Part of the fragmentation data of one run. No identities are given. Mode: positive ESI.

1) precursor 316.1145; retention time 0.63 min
260.0576 100
179.1137 50
161.0080 61
154.0190 75
143.0897 41
123.0814 42
117.0773 54
105.0458 44
99.0011 54
45.9266 52

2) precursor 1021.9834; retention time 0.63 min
944.9808 40
944.0655 28
943.9933 100
921.9702 29
899.9117 17
839.8494 35
784.2897 12
775.5961 26
724.7252 14
480.4786 33

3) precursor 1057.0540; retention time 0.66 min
945.0103 35
943.9898 100
932.6736 19
914.6415 20
910.9673 19
808.6900 18
764.8244 22
491.8799 20
136.0746 39
110.9339 29

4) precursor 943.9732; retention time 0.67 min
822.3600 96
789.5491 52
726.1349 100
723.7822 89
693.6135 63
662.8668 70
645.7302 91
644.6331 65
372.0868 50
217.0731 78

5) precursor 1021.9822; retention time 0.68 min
944.9989 11
943.9839 100
907.9362 17
866.9555 16
747.7960 11
718.1174 13
701.4249 13
612.9823 13
460.2730 8
406.1783 18

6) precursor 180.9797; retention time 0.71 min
132.0908 30
120.9619 43
106.9351 5
101.1015 16
101.0065 100
97.9691 44

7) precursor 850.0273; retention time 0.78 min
809.0241 22
808.0111 100
675.9771 34
518.8174 24
492.7586 24
462.7914 32
431.9503 22
361.2742 25
354.9839 22
127.0297 21

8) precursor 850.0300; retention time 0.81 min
808.0061 100
760.9762 34
720.6477 27
663.6971 29
655.9362 25
636.7787 31
627.9996 29
589.7598 29
355.0666 34
231.1049 34

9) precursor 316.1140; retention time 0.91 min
300.1229 60
262.0511 70
260.0527 92
218.0682 53
154.0139 55
135.0812 57
129.0725 58
126.0166 73
107.0510 100
101.9497 51

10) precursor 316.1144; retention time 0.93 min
316.1136 97
271.0902 53
197.1007 58
197.0773 48
162.9686 50
155.0705 53
123.0768 100
119.0847 49
108.0514 55
105.0702 48

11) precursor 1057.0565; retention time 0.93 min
947.2574 30
944.0652 36
943.9888 100
931.3485 30
926.3864 45
921.9633 41
902.9946 30
789.9457 30
665.1077 33
136.0713 62

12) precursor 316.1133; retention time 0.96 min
313.8874 34
272.9222 34
272.0515 34
262.0562 34
260.0551 100
197.0897 50
154.0635 33
135.0738 33
126.0089 53
123.0814 33

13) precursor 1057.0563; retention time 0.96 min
944.9923 36
943.9907 100
848.6284 21
808.0057 22
516.8792 22
510.7839 32
500.7885 27
264.1035 21
136.0715 76
103.0360 26

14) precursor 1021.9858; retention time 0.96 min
974.7769 27
945.5073 12
944.9938 35
943.9791 100
942.3947 28
932.6255 25
664.7081 25
630.8912 28
626.6988 12
544.8229 23

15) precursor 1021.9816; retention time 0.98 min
983.9201 24
945.0844 33
945.0111 33
943.9905 100
943.3902 26
811.3807 23
678.5054 31
649.6151 30
568.7596 32
496.7742 23

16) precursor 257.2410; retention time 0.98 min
244.9276 74
218.9245 57
203.9126 83
198.9353 62
151.9265 100
141.9633 64
140.9170 60
136.8940 64
134.9610 91
101.9478 79

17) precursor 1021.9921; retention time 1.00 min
944.9877 56
943.9940 100
911.4409 24
858.6175 24
834.4866 25
756.6220 21
720.1447 26
586.8094 26
483.9613 23
135.0048 28

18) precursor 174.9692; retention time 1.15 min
174.9682 46
156.9617 100
154.9540 36
140.9524 32
138.9675 62
134.9771 42
120.9574 29
116.9351 39

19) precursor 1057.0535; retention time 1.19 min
945.0015 17
943.9916 100
937.8402 16
773.0582 21
628.7621 15
476.2769 18
360.0831 19
226.9568 21
137.0779 17
136.0707 40

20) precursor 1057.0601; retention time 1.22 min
943.9835 100
943.8597 22
837.6114 17
827.9847 24
678.9245 18
648.2858 21
519.3700 18
490.5122 19
238.1377 23
136.0727 49

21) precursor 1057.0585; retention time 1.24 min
945.0960 21
944.9603 33
943.9970 100
789.9958 18
634.7056 15
396.8456 15
392.1571 18
137.0733 17
136.0718 58
136.0104 23

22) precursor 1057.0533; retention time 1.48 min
945.0015 25
943.9849 100
880.0958 15
866.8838 17
795.1111 17
790.2358 14
789.9953 17
789.9561 15
399.9401 14
136.0739 44

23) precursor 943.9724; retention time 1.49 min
901.9532 50
814.6201 47
733.7265 45
633.7477 94
546.0397 100
469.9991 40
390.9004 45
319.8495 48
301.2064 58
161.0232 68

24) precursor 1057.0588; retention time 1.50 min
993.9395 14
985.0427 14
945.1992 14
944.9901 16
943.9851 100
914.6160 14
752.6248 21
613.8982 19
136.0739 55
113.0230 17

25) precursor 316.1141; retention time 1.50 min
260.0578 100
242.0482 56
225.1523 50
219.1038 47
197.0781 81
154.0193 57
149.1181 47
143.0203 51
121.0667 50
120.0985 52

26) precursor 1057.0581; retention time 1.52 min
945.9951 39
945.0037 48
943.9948 100
857.1657 22
772.0180 23
699.2906 21
137.0779 27
136.0775 37
114.1048 29
99.9538 25

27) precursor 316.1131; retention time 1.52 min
273.9057 41
262.0614 57
260.0615 100
238.1070 59
179.0361 52
154.0188 55
127.8520 52
119.0842 56
107.0461 45
56.9108 40

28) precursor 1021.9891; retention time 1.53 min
1001.9438 25
945.0480 35
945.0022 35
943.9736 100
867.9155 29
770.8461 40
645.8051 31
634.8155 24
531.0333 35
393.3481 33

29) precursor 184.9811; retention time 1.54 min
156.9848 33
133.9731 42
128.9617 37
126.8906 56
120.9464 35
117.9554 14
116.9720 51
106.9679 53
98.9753 16
97.9708 100

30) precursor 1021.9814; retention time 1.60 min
946.6208 33
944.0087 100
790.7742 49
783.7877 36
745.0063 24
744.8759 23
702.9174 33
692.7225 25
624.0653 30
158.1842 23

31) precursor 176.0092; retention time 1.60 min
173.0497 68
158.1792 18
157.0398 19
156.9651 62
139.9570 42
138.9501 100
134.9448 58
120.9509 41
94.8994 59

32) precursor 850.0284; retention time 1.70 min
808.0177 100
782.9797 29
675.9720 63
655.0187 24
618.7859 33
590.6589 23
578.7665 34
479.4535 30
432.9312 29
107.9666 33

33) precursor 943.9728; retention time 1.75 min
943.9803 100
700.7076 20
655.7319 17
442.7976 18
364.8883 17
259.0717 33
158.9636 18
156.9499 17
133.9846 19
101.0394 39

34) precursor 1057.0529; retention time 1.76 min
944.9125 28
943.9885 100
932.3691 23
910.5522 25
909.9818 27
816.3373 33
653.9492 24
139.0448 26
136.0748 51
134.9540 29

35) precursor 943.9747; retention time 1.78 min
943.9830 100
873.0189 38
855.8786 32
706.6260 38
694.8870 46
646.6957 36
631.2952 55
489.7804 45
477.2157 40
398.4410 36

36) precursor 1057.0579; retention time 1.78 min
945.3282 24
944.9857 28
944.1862 21
943.9838 100
856.0591 21
791.9884 20
758.1667 22
562.7324 23
302.2299 21
136.0716 88

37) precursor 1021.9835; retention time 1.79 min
1021.9708 23
1001.9189 26
945.0061 26
943.9888 100
871.9371 23
831.6143 26
690.7535 29
532.4838 29
209.0892 35
101.0073 31

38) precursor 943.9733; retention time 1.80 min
793.3618 58
778.5859 53
743.6104 100
735.6425 82
657.9662 63
624.6667 66
434.8839 58
278.3212 76
135.0026 61
107.9625 77

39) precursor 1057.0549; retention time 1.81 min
943.9955 100
848.3028 22
801.4158 19
789.5541 23
598.7014 19
479.7411 18
285.0153 21
154.0905 21
136.0778 19
125.0677 18

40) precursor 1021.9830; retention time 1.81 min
1001.8879 38
944.9493 33
943.9834 100
900.0244 51
845.6035 38
810.7455 33
639.9213 32
526.8909 39
515.2012 42
135.0118 50

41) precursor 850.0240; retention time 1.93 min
809.0120 30
808.0047 100
718.9814 35
676.9871 32
675.6154 39
522.7236 29
516.5531 42
451.9795 32
390.8616 45
359.0531 38

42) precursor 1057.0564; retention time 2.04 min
946.0446 20
945.0085 24
944.9852 28
943.9886 100
825.0440 18
769.6754 18
656.1141 23
568.3984 25
137.0686 19
136.0704 41

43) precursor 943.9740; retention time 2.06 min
901.9597 100
683.8657 59
657.9761 54
625.3183 62
580.7262 55
561.4017 50
512.8093 55
498.4876 68
301.8874 50
226.9449 50

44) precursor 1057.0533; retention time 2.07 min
943.9914 85
943.7378 28
724.1562 28
663.4657 34
660.8741 27
561.3923 30
359.8377 32
259.0459 30
226.9419 36
136.0695 100

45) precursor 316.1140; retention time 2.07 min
269.9149 44
260.0569 100
154.0123 78
133.0738 42
128.0636 47
126.0097 54
122.0741 44
119.0864 70
105.0701 40
102.9146 43

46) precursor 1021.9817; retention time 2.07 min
955.2434 45
944.9794 52
943.9980 100
807.6367 39
745.6033 49
732.9022 43
406.8962 73
347.1189 33
167.9274 48
132.9866 50

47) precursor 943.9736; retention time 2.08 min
943.9859 100
928.0769 39
903.5325 30
700.7706 27
692.7533 30
583.7663 27
556.7474 29
478.3773 45
416.8328 40
368.4517 47

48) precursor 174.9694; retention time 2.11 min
174.9670 100
157.9614 44
156.9619 52
152.9561 83
139.9522 48
138.9500 52
120.9617 33
116.1079 52
115.9685 47
106.9947 48

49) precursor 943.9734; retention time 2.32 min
755.4399 65
699.0494 77
590.8085 81
569.4474 100
546.8123 77
508.7653 65
449.0515 65
425.4799 73
313.1749 65
133.9754 79

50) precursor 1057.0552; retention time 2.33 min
977.9222 20
946.0750 32
944.9594 46
943.9899 100
811.8789 23
747.6808 30
139.0518 23
137.0733 21
136.0912 25
136.0700 42

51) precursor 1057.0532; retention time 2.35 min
946.0159 20
945.0836 16
944.9984 19
943.9869 100
915.3150 16
889.7235 18
707.6953 15
140.9830 23
137.0787 22
136.0731 63

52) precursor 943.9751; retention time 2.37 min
943.9844 59
943.9730 100
922.0117 26
902.0378 22
708.7284 22
654.8709 26
594.7146 24
515.7526 23
498.8434 22
276.1439 21

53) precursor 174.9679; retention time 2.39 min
156.9750 83
139.9500 79
138.9501 89
116.9804 96
97.9680 100
96.0781 49
83.0879 66

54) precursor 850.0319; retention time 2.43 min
847.5673 38
810.0094 48
808.0005 100
780.2757 34
748.8740 32
704.6071 26
681.7341 37
675.9864 44
584.9553 30
577.7520 32

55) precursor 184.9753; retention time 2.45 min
154.0732 32
140.9854 37
133.9823 42
116.9674 43
116.0307 4
112.9533 10
100.9613 100
73.9247 18

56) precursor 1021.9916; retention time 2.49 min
944.9677 24
944.7781 22
943.9913 100
860.7189 33
789.9849 33
700.7130 28
690.7958 23
671.8077 30
546.0170 49
510.7609 33

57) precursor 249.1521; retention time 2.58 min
230.9262 40
210.9902 37
208.1090 37
202.0692 29
191.0863 34
181.9106 34
174.0775 45
136.0730 100
134.9494 42
56.0447 38

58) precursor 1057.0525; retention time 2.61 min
944.9935 24
943.9965 100
811.7320 19
745.8102 17
510.0819 16
409.8769 16
211.2043 20
157.0098 16
136.0744 44
107.9687 20

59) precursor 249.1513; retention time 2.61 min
205.8412 43
204.0802 30
166.9565 47
156.9724 31
144.9143 23
137.0710 33
136.0745 100
121.9489 26
103.8699 34

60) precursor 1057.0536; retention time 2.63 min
945.0443 22
944.9869 27
944.0967 16
943.9937 100
922.9908 16
623.7964 16
577.3498 19
566.1746 19
563.9514 19
136.0738 59

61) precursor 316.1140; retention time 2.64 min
300.0747 48
260.0551 71
237.1100 85
208.1061 54
205.1307 100
185.0515 53
148.0864 48
119.0843 85
107.0471 59
95.0487 48

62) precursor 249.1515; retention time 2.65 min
235.1679 16
234.9543 11
230.9353 13
182.9107 17
154.0337 17
151.0739 14
137.0729 15
136.0716 100
130.0717 12
98.9713 13

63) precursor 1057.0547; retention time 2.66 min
945.9593 16
944.9976 47
943.9905 100
933.2325 21
749.1678 24
710.5418 16
493.8151 17
189.0613 18
137.0725 29
136.0722 71

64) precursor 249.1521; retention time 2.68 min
154.9095 7
153.0481 9
152.0762 8
151.0740 9
137.0837 10
136.0730 100
107.0545 7
89.0852 8
60.9083 7
47.0489 7

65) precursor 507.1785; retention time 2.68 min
448.8115 29
381.9180 35
378.7855 38
290.9126 22
266.0878 62
265.0895 100
229.2176 34
194.1277 27
149.0332 36
75.0551 37

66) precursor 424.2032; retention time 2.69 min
343.1701 59
340.7960 49
234.0634 70
216.0502 100
199.0504 94
198.0404 86
152.0420 41
106.0108 50
100.0774 41
50.9025 40

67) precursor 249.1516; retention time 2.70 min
179.1508 18
165.9960 16
164.0630 13
157.0622 15
152.0393 18
145.9103 21
145.0653 21
136.0722 100
121.0296 19
116.9286 17

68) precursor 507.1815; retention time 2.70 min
457.8248 33
367.9134 35
357.9940 28
342.8492 31
270.9362 29
266.0897 24
265.0902 100
260.9009 28
170.9613 10
165.8371 42

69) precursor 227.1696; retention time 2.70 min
162.9076 15
156.9774 16
139.9805 13
138.9556 15
129.9037 13
116.0929 13
115.0957 12
114.0903 100
107.0400 16
105.0722 14

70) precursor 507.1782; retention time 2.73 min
393.8262 30
388.0374 34
360.8488 32
348.9683 44
333.0363 30
329.2477 37
266.0767 30
265.0894 100
130.9995 36
90.8978 47

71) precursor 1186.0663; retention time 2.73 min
1158.6790 11
1010.2657 20
995.9748 14
797.6845 13
595.1030 20
429.9463 18
371.2194 8
266.0855 25
265.0922 100
133.9801 13

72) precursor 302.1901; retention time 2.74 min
300.2334 27
263.9091 25
206.0126 43
158.9235 36
120.9946 39
111.0911 34
108.8910 26
102.0889 100

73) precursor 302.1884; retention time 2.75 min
248.8430 18
246.8314 42
210.9354 41
159.0741 42
128.1088 36
124.1169 41
123.1179 100
103.8537 34
102.0926 49
77.9747 37

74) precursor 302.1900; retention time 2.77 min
227.8964 33
220.1098 52
202.8962 55
128.0569 31
124.1168 40
123.1137 43
102.0909 100
101.0233 42
85.1084 44
55.9673 45

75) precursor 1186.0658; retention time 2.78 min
1137.1802 16
1010.0945 15
918.8412 16
859.3237 18
785.1475 21
283.0964 18
265.0914 100
250.1728 18
237.7970 23
203.9948 15

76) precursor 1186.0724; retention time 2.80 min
994.5798 18
988.8008 23
985.1428 21
919.1302 16
823.8890 22
676.1941 20
518.2139 15
510.7604 16
266.0999 24
265.0898 100

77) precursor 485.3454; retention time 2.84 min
430.8423 40
375.3224 47
302.1908 91
241.1482 48
157.0397 47
128.1085 50
123.1151 93
118.9627 48
103.0937 48
102.0905 100

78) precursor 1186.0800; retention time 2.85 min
1144.5352 14
1077.6991 18
1041.8043 11
942.2592 26
851.0529 15
777.7753 19
736.6740 14
289.8305 12
266.0862 27
265.0887 100

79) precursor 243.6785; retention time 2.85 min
241.1204 16
184.1699 19
141.1202 16
130.0921 16
128.1065 32
123.1196 15
121.0953 19
102.0907 100
93.0932 18
64.0674 23

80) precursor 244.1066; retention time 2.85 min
215.1944 8
184.1672 13
183.9350 9
141.0280 10
128.0457 10
123.1167 43
103.9693 9
102.1146 8
102.0922 100
102.0040 9

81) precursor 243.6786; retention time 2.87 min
227.9387 14
190.1495 16
184.1808 14
165.9885 14
145.0079 14
128.1111 21
123.1149 46
102.0912 100
89.9402 15
69.9545 13

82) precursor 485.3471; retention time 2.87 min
408.8494 43
365.9349 40
326.8254 45
302.1880 79
241.1082 42
233.9092 34
204.0604 32
196.8997 32
184.1781 52
102.0904 100

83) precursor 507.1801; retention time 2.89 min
505.3414 13
425.3117 11
380.4062 14
369.9089 10
340.9465 13
301.2032 9
266.0852 14
265.0913 100
99.9141 12
69.0799 12

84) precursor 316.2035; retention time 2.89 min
217.1287 30
216.1241 100
176.0919 43
159.0635 60
135.0776 31
123.1144 69
115.0387 49
105.0716 49
102.0884 45
99.0422 46

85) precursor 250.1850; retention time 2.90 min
232.9754 26
202.1093 63
187.9354 28
187.1232 28
172.1031 23
145.0471 44
138.9603 29
123.1144 27
116.1071 100
102.0945 25

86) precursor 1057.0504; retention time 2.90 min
1037.9789 29
945.0108 26
944.0117 100
922.0116 27
769.7197 29
691.7324 31
667.9030 31
468.0555 43
301.2205 35
136.0744 37

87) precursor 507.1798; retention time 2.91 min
423.9582 9
284.0919 11
267.0873 9
266.0912 18
265.0917 100
249.8833 13
248.0398 12
172.1068 10
144.1032 9
126.0579 13

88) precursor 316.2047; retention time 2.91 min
262.0467 41
216.1232 89
159.0661 42
131.9580 45
126.0110 92
123.1188 70
117.1138 42
116.1075 100
106.0764 48
105.0696 41

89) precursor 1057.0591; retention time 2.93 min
943.9807 58
861.4605 48
813.8427 38
694.8611 41
301.0374 32
203.0692 48
199.0222 35
139.0096 40
137.0826 48
136.0697 100

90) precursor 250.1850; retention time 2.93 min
234.9482 23
198.9408 27
198.1892 29
184.1726 30
153.0718 35
123.1169 44
116.1025 100
103.0924 31
102.0907 23
93.0682 23

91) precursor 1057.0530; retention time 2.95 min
944.9885 37
943.9758 100
890.1760 39
867.4305 40
794.8152 50
599.6179 39
430.9915 36
416.8578 54
330.0069 38
138.0797 41

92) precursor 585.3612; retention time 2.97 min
585.3636 100
373.2626 43
363.0698 38
337.0732 38
287.2275 42
270.8414 40
202.1023 55
184.1728 41
170.9589 40
102.0899 40

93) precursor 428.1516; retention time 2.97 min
387.2774 29
350.0625 34
300.8444 29
295.2640 16
295.2401 14
290.8787 63
153.1902 5
140.0678 39
100.0730 100
94.0328 45

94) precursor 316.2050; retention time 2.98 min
202.1046 8
145.0463 9
128.1105 10
123.1166 21
121.1020 7
108.0888 7
105.0683 6
103.0915 15
102.0900 100
101.9780 6

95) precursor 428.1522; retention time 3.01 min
400.9446 28
385.2199 32
368.8803 42
323.2121 28
310.9041 36
239.0605 38
223.8942 49
214.9757 46
202.1036 45
100.0760 100

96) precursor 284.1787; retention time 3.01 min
263.9159 43
228.1191 58
202.1066 100
183.1155 81
171.1000 74
145.0500 52
143.1016 52
123.1185 56
115.0659 60
101.0175 39

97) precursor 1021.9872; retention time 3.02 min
1001.9205 35
945.0421 42
944.9805 56
944.0013 100
898.0917 47
694.1276 35
276.0284 46
203.0581 37
199.0562 36
171.1021 53

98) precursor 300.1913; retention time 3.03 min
227.1350 27
216.1239 17
202.1094 40
159.0632 24
145.0474 16
144.0574 16
143.0939 100
140.1384 21
123.1177 35
95.0876 17

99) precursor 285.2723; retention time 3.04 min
202.1103 49
193.8477 33
184.9679 29
169.1006 29
145.0482 100
143.0943 34
127.0410 30
123.1171 27
115.0680 26
110.0906 26

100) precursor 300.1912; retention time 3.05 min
227.1403 40
216.1225 51
202.1076 100
159.0649 56
145.0493 100
143.0933 40
123.1166 62
116.1079 59
115.0384 67
101.0244 30

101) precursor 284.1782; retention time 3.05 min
249.1948 11
228.1199 20
203.1124 19
202.1077 71
146.0499 14
145.0487 100
143.0919 12
123.1151 25
102.0913 20
101.0238 18

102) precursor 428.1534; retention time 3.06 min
285.1743 38
284.1826 40
202.1051 93
188.1156 28
184.1291 100
156.1008 29
145.0509 27
123.1150 38
100.0748 43
94.0771 30

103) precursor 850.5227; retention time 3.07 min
807.9937 57
769.4512 89
768.4351 100
693.9802 50
675.9943 47
485.2914 89
297.9203 47
145.0509 55
107.9666 56
80.9805 46

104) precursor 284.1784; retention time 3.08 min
203.1108 21
202.1081 56
146.0506 13
145.0491 100
143.0947 18
126.0530 8
123.1173 27
102.0910 11
99.0451 21
50.9067 6

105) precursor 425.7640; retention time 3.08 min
324.2123 23
297.7004 24
284.1813 25
245.1553 22
228.1263 22
203.1083 28
202.1081 100
124.1225 22
123.1173 23
100.0735 38

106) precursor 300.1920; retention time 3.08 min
218.1182 45
216.1215 42
202.1096 99
184.1761 53
159.0631 100
145.0584 79
123.1180 81
123.0790 48
102.0923 81
101.0274 44

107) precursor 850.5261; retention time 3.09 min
809.0065 44
808.0025 72
807.8181 41
769.4708 39
768.4745 85
723.5246 45
670.5855 55
452.7794 39
285.1857 49
202.1080 100

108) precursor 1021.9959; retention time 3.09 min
943.9910 100
922.0356 30
851.1863 26
838.1362 34
775.9833 42
731.7444 31
728.6572 27
645.9269 28
595.7968 27
107.9692 42

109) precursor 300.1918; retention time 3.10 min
228.1236 12
216.1220 16
202.1082 72
184.1650 12
159.0655 32
145.0499 49
123.1152 100
115.0388 22
102.0902 79
99.0467 32

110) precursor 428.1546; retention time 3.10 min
385.2195 17
324.2145 23
285.1820 23
284.6865 19
227.1369 17
202.1069 100
184.1322 44
143.0905 32
123.1137 22
100.0767 32

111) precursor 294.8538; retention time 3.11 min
258.8859 44
245.1515 49
202.1028 100
143.0904 81
123.1171 77
115.0679 38
102.0896 46
101.0230 44
81.9740 40
80.0660 37

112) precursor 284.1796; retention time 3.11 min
228.1230 27
227.1350 28
202.1056 86
156.1008 24
145.0497 100
144.1080 23
143.0892 25
124.1190 35
123.1200 37
99.0466 28

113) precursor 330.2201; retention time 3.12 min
274.9214 19
236.9262 18
142.1233 40
123.1150 38
117.8711 20
116.1058 100
115.0372 30
112.0055 20
95.0813 18
87.0790 19

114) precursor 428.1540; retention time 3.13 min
384.6728 30
367.2608 28
317.3913 32
285.1908 30
284.1926 25
202.1070 43
184.1267 54
123.1128 39
100.0762 100
92.9991 25

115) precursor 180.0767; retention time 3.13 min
180.0794 100
178.0628 26
175.1138 14
169.0617 16
161.8323 21
152.0559 26
151.0543 17
140.0441 17
123.0459 21
103.0540 14

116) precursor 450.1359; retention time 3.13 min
374.8500 59
363.0685 100
330.0427 41
317.2459 46
308.2668 47
297.7004 41
231.1077 45
214.9492 40
143.0943 41
100.0753 47

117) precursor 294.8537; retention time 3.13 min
228.1172 27
216.1226 35
202.1090 100
145.0488 57
143.0979 23
123.1156 40
102.0909 88
99.0434 35
95.0848 24
69.8945 22

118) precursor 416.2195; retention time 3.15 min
242.1479 28
217.1242 34
216.1226 100
202.1041 44
159.0634 53
146.0498 22
145.0494 26
128.1177 23
126.0579 26
123.1173 28

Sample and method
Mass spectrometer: maXis
Dose: 10 µM
Extract: methanol
Run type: standard
Title: NIH Pharmacologically Active Library
Accession: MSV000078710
